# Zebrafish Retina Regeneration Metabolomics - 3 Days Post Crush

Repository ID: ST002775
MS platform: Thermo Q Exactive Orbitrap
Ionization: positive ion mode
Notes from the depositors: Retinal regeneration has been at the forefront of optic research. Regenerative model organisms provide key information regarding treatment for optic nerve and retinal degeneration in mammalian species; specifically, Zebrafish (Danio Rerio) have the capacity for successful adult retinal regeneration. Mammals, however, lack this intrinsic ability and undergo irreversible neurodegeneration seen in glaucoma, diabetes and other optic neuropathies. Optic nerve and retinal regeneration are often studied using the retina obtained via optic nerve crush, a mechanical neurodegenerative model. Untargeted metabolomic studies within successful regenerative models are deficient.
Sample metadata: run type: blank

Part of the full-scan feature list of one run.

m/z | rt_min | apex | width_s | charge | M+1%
185.023 | 9.33 | 2.4e5 | 34 | - | -
386.863 | 9.33 | 2.1e5 | 31 | - | -
344.875 | 9.33 | 1.7e5 | 18 | - | -
318.876 | 9.33 | 1.6e5 | 25 | - | -
250.939 | 9.33 | 1.6e5 | 26 | - | -
296.971 | 9.33 | 1.0e5 | 26 | - | -
102.971 | 9.33 | 1.0e5 | 34 | - | -
462.845 | 9.33 | 9.7e4 | 25 | - | -
99.532 | 9.33 | 9.1e4 | 25 | - | -
306.881 | 9.33 | 7.2e4 | 51 | - | -
474.833 | 9.33 | 6.7e4 | 18 | - | -
84.960 | 9.35 | 2.3e6 | 32 | - | -
143.997 | 9.35 | 1.8e6 | 32 | - | -
448.834 | 9.35 | 7.6e4 | 18 | - | -
516.821 | 9.35 | 7.5e4 | 20 | - | -
162.007 | 9.36 | 8.6e4 | 34 | - | -
188.918 | 9.36 | 8.5e4 | 31 | - | -
404.874 | 9.38 | 7.3e4 | 25 | - | -
114.092 | 9.42 | 6.4e6 | 5 | - | -
79.019 | 9.42 | 7.4e4 | 23 | - | -
256.906 | 9.45 | 1.2e5 | 60 | - | -
271.916 | 9.48 | 6.7e4 | 113 | - | -
170.958 | 9.50 | 1.6e5 | 126 | - | -
135.102 | 9.54 | 3.1e6 | 7 | - | -
418.880 | 9.54 | 1.3e5 | 87 | - | -
114.092 | 9.55 | 6.7e6 | 4 | - | -
324.893 | 9.55 | 2.3e5 | 94 | - | -
222.929 | 9.55 | 1.4e5 | 144 | - | -
152.947 | 9.57 | 7.4e5 | 119 | - | -
193.974 | 9.57 | 2.0e5 | 128 | - | -
356.858 | 9.57 | 1.3e5 | 75 | - | -
114.092 | 9.59 | 6.7e6 | 5 | - | -
204.919 | 9.66 | 2.5e5 | 146 | - | -
125.986 | 9.69 | 4.5e6 | 6 | - | -
135.102 | 9.69 | 3.2e6 | 23 | - | -
392.880 | 9.71 | 8.6e4 | 112 | - | -
220.934 | 9.75 | 7.4e5 | 137 | - | -
114.092 | 9.76 | 6.5e6 | 13 | - | -
217.107 | 9.76 | 5.4e6 | 31 | - | -
125.986 | 9.90 | 3.5e6 | 30 | - | -
244.911 | 9.90 | 7.0e4 | 104 | - | -
160.181 | 9.96 | 1.1e5 | 34 | - | -
114.092 | 9.97 | 6.6e6 | 6 | - | -
191.147 | 9.97 | 5.9e5 | 228 | - | -
135.102 | 10.04 | 3.2e6 | 5 | - | -
226.900 | 10.10 | 2.1e5 | 112 | - | -
298.877 | 10.10 | 9.6e4 | 122 | - | -
190.144 | 10.11 | 6.2e6 | 228 | - | -
146.165 | 10.13 | 7.9e5 | 50 | 1 | 8
316.321 | 10.17 | 8.3e4 | 321 | - | -
262.945 | 10.17 | 7.0e4 | 101 | - | -
114.092 | 10.18 | 6.7e6 | 20 | - | -
217.107 | 10.20 | 5.3e6 | 37 | - | -
240.963 | 10.20 | 7.2e4 | 111 | - | -
294.888 | 10.27 | 1.6e5 | 99 | - | -
135.102 | 10.29 | 3.3e6 | 12 | - | -
173.081 | 10.32 | 3.5e5 | 66 | - | -
125.986 | 10.39 | 2.3e6 | 44 | - | -
135.102 | 10.62 | 3.0e6 | 4 | - | -
135.102 | 10.67 | 3.2e6 | 5 | - | -
114.092 | 10.69 | 6.8e6 | 22 | - | -
135.102 | 10.71 | 3.1e6 | 5 | - | -
173.081 | 10.71 | 3.4e5 | 6 | - | -
144.065 | 10.81 | 1.0e5 | 6 | - | -
288.289 | 10.85 | 2.4e5 | 326 | - | -
428.037 | 10.86 | 8.3e4 | 90 | - | -
113.964 | 10.86 | 6.6e4 | 112 | - | -
356.909 | 10.88 | 1.1e5 | 90 | - | -
135.102 | 10.95 | 3.3e6 | 9 | - | -
288.922 | 10.95 | 6.5e5 | 105 | - | -
122.097 | 10.97 | 2.6e6 | 64 | - | -
262.923 | 11.04 | 7.8e4 | 69 | - | -
232.917 | 11.06 | 1.2e5 | 66 | - | -
226.951 | 11.07 | 5.8e5 | 61 | - | -
90.977 | 11.09 | 5.5e5 | 95 | - | -
305.912 | 11.09 | 6.4e4 | 84 | - | -
122.097 | 11.11 | 2.8e6 | 10 | - | -
135.102 | 11.14 | 3.3e6 | 18 | - | -
124.938 | 11.14 | 6.8e4 | 45 | - | -
114.092 | 11.21 | 6.7e6 | 4 | - | -
114.092 | 11.25 | 6.8e6 | 9 | - | -
142.948 | 11.28 | 7.9e5 | 70 | - | -
262.907 | 11.30 | 9.7e4 | 59 | - | -
130.159 | 11.32 | 5.5e5 | 28 | 1 | 8
216.923 | 11.32 | 1.1e5 | 36 | - | -
268.962 | 11.32 | 1.0e5 | 36 | - | -
164.930 | 11.33 | 7.3e5 | 70 | - | -
366.041 | 11.33 | 1.7e5 | 40 | 1 | 14
122.097 | 11.35 | 3.7e6 | 5 | - | -
243.942 | 11.35 | 1.2e5 | 35 | - | -
84.081 | 11.37 | 2.5e6 | 9 | - | -
388.022 | 11.37 | 9.8e4 | 38 | - | -
135.003 | 11.37 | 9.1e4 | 39 | - | -
298.951 | 11.37 | 7.8e4 | 32 | - | -
145.170 | 11.37 | 6.9e4 | 28 | - | -
249.907 | 11.39 | 8.9e4 | 27 | - | -
344.059 | 11.40 | 2.8e5 | 48 | - | -
294.939 | 11.40 | 6.7e4 | 34 | - | -
320.933 | 11.42 | 9.5e4 | 28 | - | -
137.107 | 11.42 | 7.6e4 | 6 | - | -
114.092 | 11.44 | 7.2e6 | 16 | - | -
200.975 | 11.44 | 3.8e5 | 21 | - | -
258.933 | 11.46 | 6.6e4 | 30 | - | -
143.154 | 11.47 | 7.9e4 | 21 | - | -
84.081 | 11.49 | 5.0e6 | 6 | - | -
80.948 | 11.49 | 1.6e5 | 48 | - | -
84.081 | 11.53 | 5.5e6 | 4 | - | -
285.952 | 11.53 | 1.3e5 | 42 | - | -
122.097 | 11.56 | 2.9e6 | 6 | - | -
137.107 | 11.58 | 9.5e4 | 8 | - | -
84.081 | 11.60 | 9.4e6 | 14 | - | -
900.802 | 11.60 | 6.5e4 | 5 | 1 | 52
874.786 | 11.61 | 1.0e5 | 6 | 1 | 64
848.770 | 11.61 | 6.8e4 | 6 | 1 | 59
84.081 | 11.63 | 8.9e6 | 5 | 1 | 6
75.045 | 11.63 | 8.4e4 | 17 | - | -
217.107 | 11.65 | 5.6e6 | 68 | - | -
297.082 | 11.65 | 3.0e5 | 22 | 1 | 10
221.154 | 11.65 | 2.9e5 | 21 | 1 | 17
223.064 | 11.65 | 2.4e5 | 23 | - | -
114.074 | 11.65 | 1.4e5 | 20 | - | -
101.097 | 11.65 | 1.1e5 | 19 | - | -
902.817 | 11.65 | 7.0e4 | 5 | 1 | 70
876.801 | 11.67 | 1.2e5 | 6 | 1 | 59
82.066 | 11.67 | 7.2e4 | 15 | - | -
173.081 | 11.68 | 3.8e5 | 62 | - | -
850.785 | 11.68 | 7.4e4 | 6 | 1 | 72
135.102 | 11.74 | 4.0e6 | 5 | - | -
114.066 | 11.75 | 1.6e6 | 97 | 1 | 4
114.092 | 11.79 | 9.0e6 | 5 | - | -
217.107 | 11.81 | 6.0e6 | 9 | - | -
114.092 | 11.88 | 9.1e6 | 14 | - | -
114.092 | 11.94 | 8.9e6 | 5 | - | -
135.102 | 11.96 | 4.1e6 | 5 | - | -
136.048 | 12.01 | 7.0e4 | 79 | - | -
137.107 | 12.10 | 1.9e5 | 34 | - | -
135.102 | 12.12 | 4.3e6 | 10 | - | -
217.107 | 12.15 | 5.9e6 | 12 | - | -
114.092 | 12.17 | 9.1e6 | 12 | - | -
147.092 | 12.19 | 2.6e6 | 57 | - | -
114.092 | 12.47 | 9.2e6 | 9 | - | -
217.107 | 12.47 | 5.8e6 | 18 | - | -
135.102 | 12.50 | 4.2e6 | 13 | - | -
137.107 | 12.56 | 1.8e5 | 13 | - | -
217.107 | 12.57 | 5.7e6 | 6 | - | -
122.097 | 12.59 | 3.0e6 | 5 | - | -
114.092 | 12.61 | 9.1e6 | 18 | - | -
114.092 | 12.73 | 8.7e6 | 4 | - | -
135.102 | 12.77 | 4.1e6 | 4 | - | -
217.107 | 12.78 | 5.7e6 | 7 | - | -
147.092 | 12.85 | 2.7e6 | 46 | - | -
122.097 | 12.87 | 3.4e6 | 5 | - | -
108.081 | 12.87 | 3.2e6 | 15 | - | -
135.102 | 12.90 | 4.0e6 | 5 | - | -
217.107 | 12.97 | 5.7e6 | 13 | - | -
135.102 | 12.97 | 4.2e6 | 6 | - | -
163.133 | 12.97 | 5.3e5 | 109 | - | -
114.092 | 12.99 | 8.9e6 | 7 | - | -
114.092 | 13.04 | 9.2e6 | 6 | - | -
124.087 | 13.04 | 2.7e6 | 120 | - | -
137.107 | 13.04 | 1.9e5 | 31 | - | -
114.092 | 13.10 | 8.9e6 | 5 | - | -
108.081 | 13.10 | 4.6e6 | 20 | - | -
135.102 | 13.15 | 4.1e6 | 4 | - | -
163.133 | 13.17 | 5.1e5 | 6 | - | -
122.097 | 13.18 | 4.8e6 | 4 | - | -
114.092 | 13.20 | 9.1e6 | 7 | - | -
108.081 | 13.25 | 4.7e6 | 8 | - | -
217.107 | 13.27 | 5.8e6 | 18 | - | -
108.081 | 13.31 | 4.7e6 | 4 | - | -
163.133 | 13.31 | 5.1e5 | 16 | - | -
114.092 | 13.32 | 9.1e6 | 7 | - | -
137.107 | 13.34 | 1.9e5 | 12 | - | -
130.159 | 13.36 | 3.1e6 | 15 | - | -
122.097 | 13.39 | 5.9e6 | 13 | - | -
108.081 | 13.43 | 4.7e6 | 9 | - | -
114.092 | 13.46 | 8.7e6 | 4 | - | -
217.107 | 13.46 | 5.7e6 | 5 | - | -
122.097 | 13.52 | 7.4e6 | 5 | - | -
217.107 | 13.55 | 5.8e6 | 5 | - | -
108.081 | 13.55 | 4.9e6 | 24 | - | -
163.133 | 13.55 | 5.1e5 | 14 | - | -
122.097 | 13.60 | 9.3e6 | 7 | - | -
114.092 | 13.60 | 9.0e6 | 9 | - | -
149.117 | 13.62 | 6.7e5 | 5 | - | -
122.097 | 13.69 | 1.4e7 | 9 | - | -
130.159 | 13.69 | 4.1e6 | 20 | - | -
122.097 | 13.72 | 1.3e7 | 4 | - | -
149.117 | 13.74 | 6.8e5 | 7 | - | -
163.133 | 13.76 | 5.4e5 | 6 | - | -
122.094 | 13.76 | 1.2e5 | 8 | - | -
150.128 | 13.78 | 2.2e6 | 34 | - | -
163.133 | 13.83 | 4.8e5 | 6 | - | -
114.092 | 13.85 | 9.0e6 | 6 | - | -
122.097 | 13.88 | 2.4e7 | 10 | - | -
122.097 | 13.90 | 2.6e7 | 5 | - | -
114.092 | 13.90 | 9.1e6 | 9 | - | -
163.133 | 13.92 | 4.8e5 | 4 | - | -
122.097 | 13.97 | 3.3e7 | 6 | - | -
217.107 | 13.97 | 5.8e6 | 10 | - | -
122.097 | 14.02 | 3.6e7 | 5 | - | -
114.092 | 14.02 | 9.1e6 | 4 | - | -
108.081 | 14.02 | 5.0e6 | 27 | - | -
130.159 | 14.02 | 4.5e6 | 5 | - | -
163.133 | 14.06 | 5.2e5 | 12 | - | -
122.097 | 14.11 | 4.0e7 | 3 | 1 | 9
114.092 | 14.11 | 9.1e6 | 7 | - | -
217.107 | 14.11 | 6.0e6 | 8 | - | -
137.107 | 14.13 | 2.1e5 | 32 | - | -
114.092 | 14.14 | 8.9e6 | 3 | - | -
130.159 | 14.16 | 4.6e6 | 10 | - | -
122.097 | 14.21 | 4.4e7 | 16 | - | -
135.102 | 14.21 | 4.2e6 | 4 | - | -
163.133 | 14.21 | 5.0e5 | 5 | - | -
185.117 | 14.28 | 6.4e4 | 8 | - | -
135.102 | 14.30 | 4.1e6 | 9 | - | -
163.133 | 14.30 | 5.4e5 | 46 | - | -
149.117 | 14.32 | 7.2e5 | 42 | - | -
114.092 | 14.35 | 9.4e6 | 6 | - | -
217.107 | 14.35 | 5.8e6 | 10 | - | -
122.097 | 14.39 | 4.4e7 | 6 | 1 | 8
122.097 | 14.42 | 4.5e7 | 15 | - | -
122.097 | 14.46 | 4.6e7 | 4 | - | -
114.092 | 14.47 | 9.4e6 | 4 | - | -
185.117 | 14.49 | 6.7e4 | 10 | - | -
122.097 | 14.61 | 4.6e7 | 13 | - | -
114.092 | 14.61 | 9.3e6 | 7 | - | -
136.112 | 14.61 | 3.6e6 | 53 | - | -
150.128 | 14.61 | 2.8e6 | 61 | - | -
124.087 | 14.61 | 2.7e6 | 59 | - | -
130.159 | 14.63 | 5.0e6 | 27 | - | -
122.097 | 14.65 | 4.6e7 | 5 | - | -
135.102 | 14.65 | 4.2e6 | 14 | - | -
122.110 | 14.74 | 6.6e4 | 65 | - | -
122.097 | 14.79 | 4.7e7 | 6 | - | -
137.107 | 14.84 | 1.9e5 | 27 | - | -
135.102 | 14.88 | 4.2e6 | 8 | - | -
122.097 | 14.89 | 4.8e7 | 9 | - | -
136.112 | 14.89 | 3.6e6 | 8 | - | -
124.087 | 14.89 | 2.8e6 | 8 | - | -
122.097 | 14.91 | 4.7e7 | 4 | - | -
130.159 | 14.93 | 4.9e6 | 9 | - | -
108.081 | 14.93 | 4.9e6 | 8 | - | -
217.107 | 14.95 | 6.2e6 | 10 | - | -
135.102 | 14.95 | 4.2e6 | 8 | - | -
114.092 | 14.96 | 9.4e6 | 5 | - | -
